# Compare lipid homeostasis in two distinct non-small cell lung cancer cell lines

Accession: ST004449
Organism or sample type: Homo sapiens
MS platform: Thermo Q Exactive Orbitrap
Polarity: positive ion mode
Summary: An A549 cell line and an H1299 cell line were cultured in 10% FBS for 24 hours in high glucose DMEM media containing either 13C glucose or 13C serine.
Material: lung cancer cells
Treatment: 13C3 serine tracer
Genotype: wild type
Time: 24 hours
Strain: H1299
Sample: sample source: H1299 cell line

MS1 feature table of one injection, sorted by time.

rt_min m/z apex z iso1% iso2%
1.46 333.0826 3.2e5 - - -
1.46 309.1643 2.6e5 - - -
1.46 332.0689 2.6e5 - - -
1.46 668.1284 2.2e5 - - -
1.46 332.5612 2.2e5 - - -
1.46 346.0464 2.0e5 - - -
1.46 348.0533 1.6e5 1 22 -
1.46 334.0750 1.6e5 - - -
1.48 310.0874 5.4e5 - - -
1.48 589.0437 3.7e5 - - -
1.48 360.1495 2.8e5 - - -
1.48 448.1422 2.2e5 - - -
1.48 426.9908 2.2e5 - - -
1.49 348.0699 1.4e6 1 14 -
1.49 630.0703 1.1e6 1 19 6
1.49 288.0744 1.0e6 1 10 -
1.49 325.1125 3.4e5 - - -
1.49 251.0695 3.4e5 - - -
1.49 635.1408 3.3e5 1 37 -
1.49 262.9812 2.6e5 - - -
1.49 298.0854 2.6e5 - - -
1.50 617.1729 1.1e6 1 23 -
1.50 472.1091 1.1e6 1 13 -
1.50 454.0984 4.1e5 - - -
1.50 337.1713 4.1e5 - - -
1.50 637.1474 3.5e5 - - -
1.50 370.0518 2.9e5 - - -
1.50 508.1632 2.0e5 - - -
1.50 686.0977 1.6e5 1 48 -
1.50 652.0521 6.8e5 1 21 -
1.50 314.0841 5.7e5 - - -
1.50 342.1391 4.6e5 - - -
1.50 689.2104 4.6e5 - - -
1.50 328.1056 4.2e5 - - -
1.50 261.1440 3.4e5 - - -
1.50 344.9841 3.3e5 - - -
1.50 537.1944 3.1e5 - - -
1.50 611.0254 3.0e5 - - -
1.50 261.2889 2.2e5 - - -
1.50 266.1232 2.0e5 - - -
1.50 272.1236 1.7e5 - - -
1.51 494.0910 7.3e5 1 15 -
1.51 674.0340 4.2e5 - - -
1.51 276.1188 3.3e5 - - -
1.51 552.0496 3.0e5 - - -
1.51 476.0804 2.6e5 - - -
1.51 441.1757 1.9e5 - - -
1.51 580.1677 1.7e5 - - -
1.51 659.1296 1.5e5 - - -
1.52 639.1549 5.4e5 1 26 -
1.52 434.0016 5.0e5 - - -
1.52 491.9603 3.2e5 - - -
1.52 449.9525 3.1e5 - - -
1.52 259.1071 2.5e5 - - -
1.52 252.1076 1.7e5 - - -
1.52 332.0944 1.5e5 - - -
1.53 391.9939 2.7e5 - - -
1.53 326.1230 2.5e5 - - -
1.53 382.0567 1.9e5 - - -
1.53 274.0353 1.7e5 - - -
1.53 282.1179 1.6e5 - - -
1.53 361.0025 1.5e5 - - -
1.54 431.9953 9.1e5 - - -
1.54 273.9617 8.0e5 - - -
1.54 389.9969 7.7e5 - - -
1.54 447.9555 4.6e5 - - -
1.54 661.1371 4.2e5 - - -
1.54 549.9096 3.1e5 - - -
1.54 435.9987 2.4e5 - - -
1.54 493.9570 2.0e5 - - -
1.54 610.0080 1.8e5 - - -
1.54 681.1110 1.7e5 - - -
1.54 731.9931 1.7e5 - - -
1.54 549.9194 1.6e5 - - -
1.55 527.1580 1.2e6 1 21 -
1.55 489.9539 5.7e5 - - -
1.55 344.1336 5.4e5 - - -
1.55 387.8817 5.2e5 - - -
1.55 331.9202 4.7e5 - - -
1.55 340.0475 4.0e5 - - -
1.55 491.9509 3.9e5 - - -
1.55 456.1239 3.8e5 - - -
1.55 403.8170 3.5e5 - - -
1.55 494.8425 3.2e5 - - -
1.55 547.9126 3.0e5 - - -
1.55 607.8676 2.8e5 - - -
1.55 455.9645 2.8e5 - - -
1.55 453.9676 2.8e5 - - -
1.55 492.8453 2.7e5 - - -
1.55 507.7932 2.7e5 - - -
1.55 503.7991 2.7e5 - - -
1.55 396.0089 2.6e5 - - -
1.55 719.0959 2.5e5 - - -
1.55 605.8710 2.5e5 - - -
1.55 681.6691 2.2e5 - - -
1.55 378.9249 1.9e5 - - -
1.55 551.9163 1.8e5 - - -
1.55 563.8728 1.8e5 - - -
1.55 625.8256 1.6e5 - - -
1.56 338.0504 1.3e6 - - -
1.56 312.7819 9.4e5 - - -
1.56 477.1025 8.6e5 1 20 -
1.56 353.0929 5.4e5 - - -
1.56 389.8788 4.5e5 - - -
1.56 480.8331 3.2e5 - - -
1.56 449.8345 3.2e5 - - -
1.56 433.9923 3.1e5 - - -
1.56 505.9142 3.0e5 - - -
1.56 423.0634 2.4e5 - - -
1.56 310.1488 2.2e5 - - -
1.56 391.8757 1.8e5 - - -
1.56 405.8139 1.8e5 - - -
1.56 318.9695 1.8e5 - - -
1.57 316.7761 1.1e6 - - -
1.57 434.6903 9.6e5 - - -
1.57 370.7406 9.2e5 - - -
1.57 499.0844 8.5e5 - - -
1.57 550.6077 7.4e5 - - -
1.57 505.7962 4.3e5 - - -
1.57 260.8146 3.9e5 - - -
1.57 318.7731 3.6e5 - - -
1.57 436.6873 3.3e5 - - -
1.57 557.0431 3.3e5 - - -
1.57 552.6048 3.3e5 - - -
1.57 287.8998 3.1e5 - - -
1.57 484.8272 3.1e5 - - -
1.57 273.0513 2.9e5 - - -
1.57 565.7519 2.8e5 - - -
1.57 507.9113 2.6e5 - - -
1.57 463.7724 2.3e5 - - -
1.57 435.0089 2.1e5 - - -
1.57 577.6927 2.0e5 - - -
1.57 377.0466 1.7e5 - - -
1.57 336.0856 1.6e5 - - -
1.57 428.6993 9.3e5 - - -
1.57 306.9573 7.3e5 - - -
1.57 604.5722 5.8e5 - - -
1.57 376.7317 5.8e5 - - -
1.57 285.9028 5.0e5 - - -
1.57 445.8404 4.7e5 - - -
1.57 450.6645 3.9e5 - - -
1.57 540.7889 3.8e5 - - -
1.57 343.8614 3.7e5 - - -
1.57 461.7756 3.3e5 - - -
1.57 401.8200 2.7e5 - - -
1.57 565.8699 2.4e5 - - -
1.57 261.0109 2.3e5 - - -
1.57 579.6900 2.1e5 - - -
1.57 292.0457 2.0e5 - - -
1.57 623.8282 1.6e5 - - -
1.57 545.0183 1.4e5 - - -
1.58 490.6520 1.4e6 - - -
1.58 488.6549 1.3e6 - - -
1.58 548.6107 9.0e5 - - -
1.58 546.6135 8.6e5 - - -
1.58 492.6490 8.2e5 - - -
1.58 329.9232 6.5e5 - - -
1.58 608.5663 5.9e5 - - -
1.58 486.6579 4.8e5 - - -
1.58 424.8715 4.1e5 - - -
1.58 610.5632 3.7e5 - - -
1.58 345.8585 3.6e5 - - -
1.58 666.5251 3.3e5 - - -
1.58 519.7343 3.0e5 - - -
1.58 621.7134 2.9e5 - - -
1.58 668.5223 2.2e5 - - -
1.58 459.7785 2.2e5 - - -
1.58 561.7576 2.0e5 - - -
1.58 385.1209 2.0e5 - - -
1.58 333.0415 1.8e5 - - -
1.58 609.8751 1.6e5 - - -
1.59 446.6704 8.0e5 - - -
1.59 606.5693 8.0e5 - - -
1.59 308.9544 5.4e5 - - -
1.59 482.8303 4.9e5 - - -
1.59 622.5434 4.8e5 - - -
1.59 494.6461 3.6e5 - - -
1.59 623.7103 3.1e5 - - -
1.59 366.1155 2.6e5 - - -
1.59 658.7032 2.5e5 - - -
1.59 521.7312 2.4e5 - - -
1.59 656.7061 1.9e5 - - -
1.59 287.9925 1.7e5 - - -
1.59 612.5599 1.7e5 - - -
1.59 639.6842 1.6e5 - - -
1.60 447.8375 6.1e5 - - -
1.60 566.5818 4.2e5 - - -
1.60 563.7547 3.1e5 - - -
1.60 570.6582 2.8e5 - - -
1.60 544.6166 2.6e5 - - -
1.60 328.1390 2.6e5 - - -
1.60 542.7859 2.6e5 - - -
1.60 337.9227 2.5e5 - - -
1.60 496.8393 2.1e5 - - -
1.60 602.5752 1.6e5 - - -
1.61 394.7851 6.2e5 - - -
1.61 594.7027 4.5e5 - - -
1.61 512.6996 4.3e5 - - -
1.61 422.8745 3.0e5 - - -
1.61 502.6319 2.3e5 - - -
1.61 628.6169 2.0e5 - - -
1.61 615.0014 2.0e5 - - -
1.61 337.9049 1.9e5 - - -
1.62 302.1208 9.7e5 - - -
1.62 396.7822 9.5e5 - - -
1.62 398.7793 6.5e5 - - -
1.62 335.0945 4.8e5 - - -
1.62 624.5404 4.3e5 - - -
1.62 268.1040 3.9e5 - - -
1.62 572.6551 2.8e5 - - -
1.62 574.6523 2.0e5 - - -
1.62 679.6721 1.8e5 - - -
1.63 278.8681 1.3e6 - - -
1.63 336.8265 5.5e5 - - -
1.63 508.6233 4.5e5 - - -
1.63 676.7056 3.9e5 - - -
1.63 654.6585 2.9e5 - - -
1.63 382.8870 2.3e5 - - -
1.63 592.7056 2.3e5 - - -
1.63 458.7350 2.2e5 - - -
1.63 682.4991 2.2e5 - - -
1.63 656.6551 2.1e5 - - -
1.63 395.8813 1.9e5 - - -
1.63 538.7917 1.9e5 - - -
1.64 478.7854 9.5e5 - - -
1.64 272.7945 9.3e5 - - -
1.64 388.7117 7.3e5 - - -
1.64 506.6262 7.0e5 - - -
1.64 504.6290 6.2e5 - - -
1.64 330.7531 4.2e5 - - -
1.64 514.6965 4.1e5 - - -
1.64 452.7437 3.5e5 - - -
1.64 664.5280 3.0e5 - - -
1.64 392.7059 2.9e5 - - -
1.64 598.7471 2.8e5 - - -
1.64 510.7023 2.5e5 - - -
1.64 530.6706 2.5e5 - - -
1.64 680.6994 2.1e5 - - -
1.64 400.7763 2.1e5 - - -
1.64 368.9100 2.1e5 - - -
1.64 339.9019 1.8e5 - - -
1.64 586.6323 1.6e5 - - -
1.64 448.6674 7.7e5 - - -
1.64 338.8236 7.1e5 - - -
1.64 564.5847 5.3e5 - - -
1.64 726.7919 4.2e5 - - -
1.64 295.0334 3.8e5 - - -
1.64 282.8619 3.7e5 - - -
1.64 444.6733 3.6e5 - - -
1.64 620.5462 3.4e5 - - -
1.64 455.3129 3.2e5 - - -
1.64 534.7470 3.2e5 - - -
1.64 736.6614 3.0e5 - - -
1.64 610.6767 2.9e5 - - -
1.64 652.6614 2.5e5 - - -
1.64 630.6140 2.3e5 - - -
1.64 540.7381 2.2e5 - - -
1.64 568.5791 2.2e5 - - -
1.64 345.8973 2.1e5 - - -
1.64 710.6201 2.1e5 - - -
1.64 704.7955 2.1e5 - - -
1.64 580.5590 2.0e5 - - -
1.64 461.8143 1.9e5 - - -
1.64 510.6201 1.9e5 - - -
1.65 291.0698 1.3e6 - - -
1.65 562.7855 6.6e5 - - -
1.65 364.9160 6.1e5 - - -
1.65 390.7087 5.8e5 - - -
1.65 504.8268 5.7e5 - - -
1.65 274.7916 5.0e5 - - -
1.65 258.0742 4.0e5 - - -
1.65 636.7182 3.5e5 - - -
1.65 257.9496 2.9e5 - - -
1.65 626.5376 2.9e5 - - -
1.65 410.7592 2.6e5 - - -
1.65 674.7088 2.6e5 - - -
1.65 328.7560 2.6e5 - - -
1.65 520.6030 2.2e5 - - -
1.65 482.7793 2.0e5 - - -
1.65 521.7701 1.6e5 - - -
1.65 279.9645 1.5e5 - - -
1.66 418.8296 1.4e6 - - -
1.66 502.8299 1.2e6 - - -
1.66 454.7408 7.0e5 - - -
1.66 620.7440 5.8e5 - - -
1.66 586.8299 5.5e5 - - -
1.66 640.7945 5.2e5 - - -
1.66 456.7378 4.7e5 - - -
1.66 538.7411 4.6e5 - - -
1.66 596.6996 4.3e5 - - -
1.66 678.7028 4.1e5 - - -
1.66 562.5876 4.0e5 - - -
1.66 347.0849 3.8e5 - - -
1.66 612.6738 2.8e5 - - -
1.66 528.6736 2.5e5 - - -
1.66 349.9415 2.4e5 - - -
1.66 516.6936 2.4e5 - - -
1.66 335.9257 2.3e5 - - -
1.66 632.6107 1.8e5 - - -
1.67 526.8744 1.4e6 - - -
1.67 280.8649 1.2e6 - - -
1.67 606.8805 1.2e6 - - -
1.67 360.8710 1.1e6 - - -
1.67 362.8681 1.0e6 - - -
1.67 422.8237 8.1e5 - - -
1.67 618.7470 6.6e5 - - -
1.67 366.9130 6.3e5 - - -
1.67 558.7914 5.9e5 - - -
1.67 536.7440 5.3e5 - - -
1.67 634.7211 3.7e5 - - -
1.67 386.7146 3.4e5 - - -
1.67 496.7565 3.3e5 - - -
1.67 598.6966 2.8e5 - - -
1.67 318.0947 2.8e5 - - -
1.67 291.9828 2.7e5 - - -
1.67 463.8117 2.5e5 - - -
1.67 403.9099 2.5e5 - - -
1.67 504.8777 2.3e5 - - -
1.67 704.7445 1.8e5 - - -
1.67 324.9284 1.8e5 - - -
1.68 500.8328 9.4e5 - - -
1.68 642.7916 8.5e5 - - -
1.68 480.7824 5.8e5 - - -
1.68 476.7883 5.5e5 - - -
1.68 702.7473 4.6e5 - - -
1.68 588.8779 2.6e5 - - -
1.68 692.6798 2.6e5 - - -
1.68 317.1398 2.1e5 - - -
1.68 564.7824 1.8e5 - - -
1.68 404.6858 1.8e5 - - -
1.69 608.8775 1.3e6 - - -
1.69 584.8330 1.1e6 - - -
1.69 668.8331 4.4e5 - - -
1.69 265.1118 3.8e5 - - -
1.69 554.7151 3.4e5 - - -
1.69 364.8652 3.2e5 - - -
1.69 492.7624 3.0e5 - - -
1.69 734.6643 2.6e5 - - -
1.69 352.8006 2.6e5 - - -
1.69 506.8748 2.4e5 - - -
1.69 464.6415 2.1e5 - - -
1.69 588.6292 2.1e5 - - -
1.70 441.2973 1.3e6 - - -
1.70 302.9124 1.2e6 - - -
1.70 582.8360 9.5e5 - - -
1.70 560.7885 9.1e5 - - -
1.70 446.8682 6.9e5 - - -
1.70 270.7974 6.8e5 - - -
1.70 644.7885 5.6e5 - - -
1.70 412.7562 5.0e5 - - -
1.70 340.8206 3.7e5 - - -
1.70 616.7500 3.5e5 - - -
1.70 332.1100 3.4e5 - - -
1.70 354.7976 3.3e5 - - -
1.70 694.6769 3.3e5 - - -
1.70 574.7654 3.2e5 - - -
1.70 718.7212 3.1e5 - - -
1.70 264.0139 2.9e5 - - -
1.70 350.1209 2.6e5 - - -
1.70 738.6584 1.9e5 - - -
1.70 471.8821 1.7e5 - - -
1.70 424.8207 1.7e5 - - -
1.70 447.9692 1.6e5 - - -
1.70 319.0642 1.1e6 - - -
1.70 304.9095 7.8e5 - - -
1.70 724.7948 7.1e5 - - -
1.70 722.7975 5.5e5 - - -
1.70 576.7625 5.1e5 - - -
1.70 528.8714 4.6e5 - - -
1.70 470.9127 3.7e5 - - -
1.70 470.7149 3.4e5 - - -
1.70 472.9604 3.0e5 - - -
1.70 632.7240 2.4e5 - - -
1.70 351.9386 2.4e5 - - -
1.70 646.8367 2.2e5 - - -
1.70 438.9705 2.2e5 - - -
1.70 670.6326 2.1e5 - - -
1.70 522.6000 2.1e5 - - -
1.70 638.5173 1.8e5 - - -
1.70 301.8769 1.7e5 - - -
1.71 302.0116 7.2e5 - - -
1.71 700.7503 5.4e5 - - -
1.71 378.8421 4.7e5 - - -
1.71 716.7243 3.9e5 - - -
1.71 552.7181 3.9e5 - - -
1.71 414.7533 3.4e5 - - -
1.71 472.7120 3.0e5 - - -
1.71 332.7501 2.8e5 - - -
1.71 401.9127 2.4e5 - - -
1.71 646.7852 2.2e5 - - -
1.71 273.9805 2.1e5 - - -
1.72 518.8039 5.8e5 - - -
1.72 552.9669 5.6e5 - - -
1.72 494.7593 4.6e5 - - -
1.72 388.9604 4.6e5 - - -
1.72 598.8098 4.4e5 - - -
1.72 746.8421 4.4e5 - - -
1.72 457.2710 3.3e5 - - -
1.72 498.8043 2.5e5 - - -
1.72 550.7212 2.0e5 - - -
